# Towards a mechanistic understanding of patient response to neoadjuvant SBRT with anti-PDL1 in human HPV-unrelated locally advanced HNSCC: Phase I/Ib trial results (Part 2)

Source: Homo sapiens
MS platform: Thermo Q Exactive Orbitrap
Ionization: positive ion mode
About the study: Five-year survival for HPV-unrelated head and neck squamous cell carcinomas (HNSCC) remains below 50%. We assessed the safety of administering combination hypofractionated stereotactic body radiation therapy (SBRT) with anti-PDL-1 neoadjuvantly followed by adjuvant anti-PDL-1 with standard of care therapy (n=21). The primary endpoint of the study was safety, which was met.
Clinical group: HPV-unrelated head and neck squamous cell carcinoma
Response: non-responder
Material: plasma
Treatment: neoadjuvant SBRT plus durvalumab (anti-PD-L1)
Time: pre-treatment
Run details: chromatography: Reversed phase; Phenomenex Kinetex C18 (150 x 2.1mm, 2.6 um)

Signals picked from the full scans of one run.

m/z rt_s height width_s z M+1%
131.534 18 4.4e5 8 - -
190.979 34 1.7e6 1 - -
149.953 34 8.7e5 2 - -
192.976 34 8.4e5 1 - -
194.975 34 5.9e5 1 - -
151.950 34 4.6e5 1 - -
74.032 34 7.2e5 2 - -
89.507 34 4.1e5 2 - -
122.547 35 2.6e7 1 - -
141.051 35 3.9e6 3 1 14
192.062 35 2.9e6 3 - -
185.023 35 2.3e6 3 - -
369.924 35 1.9e6 3 1 21
114.558 35 1.7e6 1 - -
169.046 35 1.6e6 3 1 12
95.545 35 9.5e5 3 - -
286.941 35 9.5e5 3 - -
182.033 35 8.0e5 3 - -
156.984 35 7.8e5 3 - -
270.964 35 7.4e5 3 - -
458.855 35 6.4e5 3 - -
245.915 35 6.3e5 3 - -
209.042 35 5.3e5 3 - -
194.059 35 5.2e5 3 - -
410.950 35 4.8e5 3 - -
499.882 35 4.6e5 3 - -
346.908 35 4.1e5 3 - -
159.017 35 3.9e5 2 - -
164.067 35 5.4e6 3 1 4
141.006 35 1.5e6 3 1 14
91.542 35 9.8e5 3 - -
353.947 35 5.8e5 3 - -
165.067 35 5.2e5 3 - -
154.036 35 3.8e5 3 - -
159.024 35 4.2e5 2 - -
84.038 35 4.4e5 3 - -
94.045 36 7.8e7 3 1 0
151.035 36 6.2e7 3 1 4
82.537 36 5.3e7 3 1 1
123.040 36 4.1e7 3 1 3
128.019 36 1.5e7 3 1 3
73.532 36 1.4e7 3 - -
95.044 36 1.1e7 3 - -
110.009 36 1.0e7 3 1 3
94.545 36 7.5e6 3 - -
83.536 36 7.3e6 3 - -
152.036 36 6.6e6 3 1 10
100.024 36 6.5e6 3 1 12
83.037 36 6.1e6 3 - -
124.041 36 5.0e6 3 1 6
265.015 36 4.4e6 3 1 25
82.014 36 4.3e6 3 1 12
83.039 36 3.2e6 3 - -
241.999 36 2.5e6 2 1 25
74.531 36 1.6e6 3 - -
129.020 36 1.5e6 3 - -
223.989 36 1.4e6 3 1 23
74.032 36 1.3e6 3 - -
71.029 36 1.1e6 3 - -
118.035 36 1.0e6 3 - -
146.030 36 8.3e5 3 - -
184.030 36 4.1e5 2 - -
105.003 36 3.8e5 3 - -
165.051 36 3.7e5 3 - -
239.966 36 9.6e6 3 1 12
280.993 36 7.7e6 3 1 14
94.547 36 4.5e6 3 - -
257.977 36 3.8e6 3 1 12
216.950 36 1.8e6 3 1 12
198.940 36 7.5e5 3 - -
74.033 36 6.6e5 3 - -
234.961 36 6.0e5 3 - -
147.516 36 6.0e5 3 - -
143.048 36 5.5e5 3 - -
170.066 36 4.2e5 3 - -
167.013 36 1.0e8 3 1 5
125.986 36 9.9e7 3 1 3
143.997 36 3.0e7 3 1 3
70.013 36 2.6e7 2 - -
79.018 36 2.1e7 2 - -
255.944 36 2.1e7 2 1 5
99.531 36 1.7e7 3 - -
84.960 36 1.0e7 3 - -
296.970 36 7.7e6 2 1 10
208.039 36 6.7e6 3 - -
147.113 36 6.0e6 3 1 7
232.928 36 4.9e6 2 - -
102.970 36 4.7e6 3 - -
214.917 36 4.5e6 2 - -
273.954 36 2.5e6 2 1 7
130.086 36 2.5e6 3 - -
385.901 36 2.5e6 2 - -
120.981 36 2.3e6 3 - -
171.005 36 2.0e6 3 1 7
129.979 36 1.8e6 3 - -
133.097 36 1.5e6 3 - -
91.024 36 1.4e6 3 - -
100.033 36 1.2e6 2 - -
171.992 36 1.1e6 4 - -
250.938 36 1.0e6 2 - -
162.007 36 1.0e6 3 - -
70.514 36 1.0e6 3 - -
344.875 36 8.7e5 2 - -
259.937 36 8.4e5 2 - -
116.071 36 7.3e5 3 - -
79.520 36 7.1e5 3 - -
168.010 36 6.6e5 3 - -
213.018 36 6.0e5 3 - -
147.990 36 5.9e5 3 - -
186.044 36 5.4e5 2 - -
81.014 36 5.0e5 2 - -
181.028 36 5.0e5 3 - -
377.913 36 4.3e5 1 - -
140.002 36 3.8e5 3 - -
101.528 36 3.7e5 3 - -
102.034 37 1.5e8 3 1 0
90.526 37 1.5e8 3 1 0
81.520 37 8.4e7 2 - -
97.991 37 2.5e7 2 1 2
139.018 37 2.1e7 4 1 4
111.039 37 1.5e7 3 - -
102.535 37 1.3e7 3 - -
91.027 37 1.0e7 2 - -
82.022 37 4.9e6 2 - -
116.002 37 4.1e6 2 - -
282.905 37 3.3e6 2 - -
156.077 37 2.9e6 3 1 7
88.023 37 2.3e6 3 - -
102.533 37 2.0e6 2 - -
83.517 37 1.7e6 2 - -
480.850 37 1.0e6 1 - -
82.019 37 1.0e6 2 - -
334.914 37 9.8e5 2 - -
412.862 37 9.6e5 1 - -
91.524 37 9.4e5 2 - -
103.032 37 9.0e5 4 - -
180.044 37 8.2e5 4 - -
266.927 37 7.5e5 2 - -
341.436 37 6.6e5 1 - -
307.954 37 6.6e5 2 - -
97.534 37 5.9e5 2 - -
72.009 37 5.5e5 2 - -
474.833 37 5.1e5 2 - -
362.886 37 5.0e5 1 - -
109.042 37 4.9e5 2 - -
320.923 37 4.9e5 1 - -
396.885 37 4.8e5 1 - -
542.820 37 4.7e5 1 - -
104.523 37 4.3e5 2 - -
106.029 37 4.1e5 3 - -
426.928 37 4.1e5 2 - -
515.860 37 3.8e5 1 - -
288.921 37 1.3e7 2 1 4
220.934 37 1.2e7 2 - -
152.947 37 3.7e6 2 - -
350.892 37 3.6e6 2 - -
193.974 37 3.2e6 2 - -
418.879 37 2.6e6 1 - -
486.866 37 2.0e6 1 - -
323.931 37 1.7e6 2 - -
111.541 37 1.5e6 3 - -
185.115 37 1.5e6 4 1 9
554.854 37 1.3e6 1 - -
622.841 37 9.2e5 1 - -
170.958 37 9.1e5 2 - -
204.957 37 9.1e5 2 1 13
690.829 37 8.9e5 1 - -
548.837 37 8.5e5 1 - -
402.902 37 8.0e5 1 - -
616.825 37 6.7e5 1 - -
684.812 37 5.8e5 1 - -
143.011 37 5.5e5 4 - -
453.889 37 5.2e5 1 - -
470.889 37 4.6e5 2 - -
261.961 37 4.3e5 2 - -
366.866 37 4.1e5 1 - -
356.909 37 4.0e6 2 - -
424.896 37 3.8e6 2 - -
304.895 37 2.6e6 2 - -
492.883 37 2.2e6 2 - -
272.944 37 1.5e6 2 1 12
440.870 37 1.1e6 2 - -
372.883 37 1.0e6 2 - -
340.931 37 6.4e5 2 - -
408.918 37 5.3e5 2 - -
758.816 37 5.3e5 1 - -
236.908 37 4.5e5 2 - -
560.871 38 1.8e6 2 1 10
628.858 38 1.5e6 2 1 12
696.846 38 1.3e6 2 1 16
764.833 38 9.6e5 1 - -
508.857 38 8.4e5 2 - -
832.820 38 6.7e5 1 - -
644.832 38 6.5e5 1 - -
576.845 38 6.5e5 2 - -
712.820 38 6.0e5 1 - -
900.808 38 4.9e5 1 - -
780.807 38 4.6e5 1 - -
848.794 38 4.3e5 1 - -
191.076 38 1.6e6 2 - -
177.061 38 7.6e5 2 - -
169.095 38 7.0e5 2 - -
135.003 38 5.8e5 3 - -
327.051 38 5.7e5 2 - -
301.141 38 4.2e5 3 1 21
161.128 38 4.1e5 3 - -
313.035 38 3.7e5 2 - -
226.951 38 7.6e7 2 1 3
90.977 38 4.9e7 2 1 1
242.925 38 3.0e7 2 1 3
158.964 38 2.2e7 2 1 2
362.926 38 1.4e7 2 1 5
430.913 38 1.3e7 2 1 6
498.900 38 8.3e6 2 1 9
378.900 38 7.9e6 2 1 6
446.887 38 7.1e6 2 1 7
294.939 38 6.6e6 2 1 5
566.888 38 5.8e6 2 1 9
258.899 38 5.1e6 2 1 3
634.875 38 4.7e6 2 1 10
310.912 38 4.7e6 2 1 5
514.874 38 4.5e6 2 1 7
174.938 38 4.3e6 2 - -
702.863 38 3.6e6 2 1 12
582.862 38 3.6e6 2 - -
175.119 38 3.4e6 4 1 5
650.849 38 3.1e6 2 1 12
718.837 38 2.6e6 2 1 12
770.850 38 2.5e6 2 1 12
786.824 38 2.0e6 2 1 16
838.837 38 2.0e6 2 - -
462.861 38 1.8e6 1 - -
394.874 38 1.7e6 1 - -
854.811 38 1.5e6 2 - -
189.160 38 1.4e6 2 1 8
530.848 38 1.3e6 1 - -
598.836 38 1.2e6 1 - -
326.886 38 1.2e6 2 - -
906.825 38 1.0e6 1 - -
666.823 38 1.0e6 1 - -
922.799 38 9.3e5 1 - -
734.811 38 9.2e5 1 - -
200.040 38 7.7e5 2 - -
802.798 38 7.3e5 1 - -
870.786 38 5.5e5 1 - -
178.059 38 5.4e5 3 - -
274.873 38 5.2e5 1 - -
197.101 38 5.0e5 2 - -
676.856 38 5.0e5 1 - -
170.092 38 4.5e5 4 - -
684.843 38 4.1e5 1 - -
938.773 38 3.8e5 1 - -
106.950 39 5.5e6 2 - -
122.924 39 4.3e6 2 - -
488.872 39 1.5e6 1 - -
190.912 39 1.1e6 2 - -
624.846 39 9.1e5 1 - -
692.833 39 8.6e5 1 1 18
760.820 39 6.7e5 1 - -
124.923 39 6.3e5 2 - -
132.003 39 5.8e5 2 - -
776.795 39 4.8e5 1 - -
828.807 39 4.6e5 1 - -
216.923 39 1.6e7 1 - -
352.897 39 3.4e6 1 - -
420.884 39 2.6e6 1 - -
436.858 39 1.9e6 1 - -
504.845 39 1.2e6 1 - -
96.922 39 9.3e6 2 - -
191.040 39 6.8e6 2 1 5
82.945 39 6.4e6 2 - -
206.894 39 4.0e6 1 - -
112.896 39 3.9e6 1 - -
98.919 39 2.8e6 2 - -
208.891 39 2.4e6 1 - -
225.034 39 2.4e6 1 - -
222.868 39 2.4e6 1 - -
224.865 39 1.6e6 1 - -
164.128 39 1.4e6 1 - -
148.935 39 1.4e6 1 - -
114.893 39 1.1e6 1 - -
134.019 39 1.0e6 1 - -
150.014 39 6.1e5 2 - -
177.025 39 5.9e5 2 - -
162.112 40 2.2e8 1 1 8
104.107 40 6.3e7 1 1 6
80.948 40 1.8e7 2 - -
219.026 40 1.3e7 2 1 7
147.076 40 1.3e7 2 1 5
90.055 40 9.7e6 1 - -
130.050 40 8.2e6 3 1 5
169.058 40 4.8e6 2 1 5
256.820 40 3.2e6 1 - -
196.865 40 2.6e6 1 - -
198.862 40 2.5e6 1 - -
254.823 40 2.5e6 1 - -
138.906 40 2.5e6 1 - -
272.794 40 2.1e6 1 - -
207.014 40 1.7e6 2 - -
212.839 40 1.7e6 1 - -
270.797 40 1.6e6 1 - -
140.903 40 1.6e6 1 - -
214.836 40 1.6e6 1 - -
258.817 40 1.5e6 1 - -
120.065 40 1.5e6 3 - -
176.103 40 1.5e6 1 - -
164.930 40 1.2e6 2 - -
169.986 40 1.0e6 2 - -
388.711 40 9.8e5 1 - -
76.039 40 9.5e5 7 - -
185.032 40 9.5e5 1 - -
200.859 40 7.8e5 1 - -
164.029 40 7.2e5 2 - -
154.880 40 6.9e5 1 - -
248.999 40 6.9e5 1 - -
151.048 40 6.5e5 2 - -
180.904 40 6.0e5 2 - -
84.044 40 5.7e5 4 - -
148.004 40 5.6e5 2 - -
106.050 40 4.9e5 1 - -
220.066 40 4.8e5 1 - -
156.877 40 4.3e5 1 - -
170.854 40 3.8e5 1 - -
203.052 40 9.1e7 2 1 7
114.066 40 2.4e7 2 1 5
383.115 40 9.4e6 1 1 12
261.011 40 5.8e6 1 1 7
244.079 40 5.5e6 2 1 8
136.048 40 4.9e6 1 - -
76.076 40 4.7e6 1 - -
318.969 40 4.4e6 1 - -
193.155 40 4.0e6 1 - -
80.049 40 3.2e6 2 1 5
320.966 40 2.9e6 1 - -
376.928 40 2.2e6 1 - -
378.925 40 2.0e6 1 - -
499.032 40 1.5e6 1 - -
441.074 40 1.5e6 1 - -
198.085 40 1.4e6 2 - -
152.022 40 1.4e6 1 - -
156.042 40 1.3e6 1 - -
334.943 40 1.2e6 1 - -
394.899 40 1.0e6 1 - -
159.076 40 1.0e6 2 - -
392.902 40 9.7e5 1 - -
94.065 40 9.7e5 1 - -
148.060 40 8.8e5 2 - -
126.022 40 8.7e5 2 - -
276.985 40 7.8e5 1 - -
380.922 40 6.5e5 1 - -
163.110 40 6.3e5 1 - -
322.963 40 4.5e5 1 - -
241.031 40 3.9e5 4 - -
79.042 40 3.8e5 2 - -
118.086 40 1.2e8 3 1 6
132.077 40 2.0e7 2 1 4
129.066 40 5.7e6 2 1 5
140.068 40 5.1e6 1 - -
130.109 40 1.4e6 1 - -
323.011 40 1.1e6 1 - -
231.145 40 1.0e6 1 - -
145.049 40 4.0e5 2 - -
146.118 41 4.5e6 1 - -
359.043 41 3.2e6 4 1 10
375.017 41 1.6e6 2 - -
235.165 41 1.3e6 1 - -
205.119 41 1.2e6 2 - -
74.096 41 1.2e6 2 - -
249.155 41 1.1e6 2 - -
539.106 41 1.0e6 1 - -
517.124 41 1.0e6 1 1 17
122.027 41 8.7e5 2 - -
279.191 41 8.0e5 1 - -
417.002 41 7.8e5 1 - -
695.098 41 5.0e5 1 - -
257.074 41 4.4e5 6 - -
432.976 41 4.0e5 2 - -
315.079 41 2.0e8 3 1 11
116.070 41 6.7e7 1 1 5
331.053 41 2.7e7 2 1 10
337.061 41 1.4e7 4 1 10
629.152 41 5.6e6 2 1 23
353.035 41 4.1e6 4 1 10
249.108 41 3.5e6 2 1 9
70.065 41 3.4e6 1 - -
651.134 41 2.5e6 2 1 22
121.072 41 2.3e6 1 - -
217.082 41 1.7e6 2 1 11
102.066 41 1.6e6 2 - -
645.126 41 1.5e6 1 1 24
287.196 41 1.4e6 1 - -
673.116 41 1.1e6 1 - -
261.180 41 1.1e6 1 - -
667.108 41 8.0e5 2 - -
85.028 41 6.7e5 2 - -
239.063 41 6.2e5 2 - -
145.099 41 5.4e5 1 - -
689.090 41 5.2e5 1 - -
187.058 41 5.0e5 1 - -
293.097 41 3.5e8 2 1 11
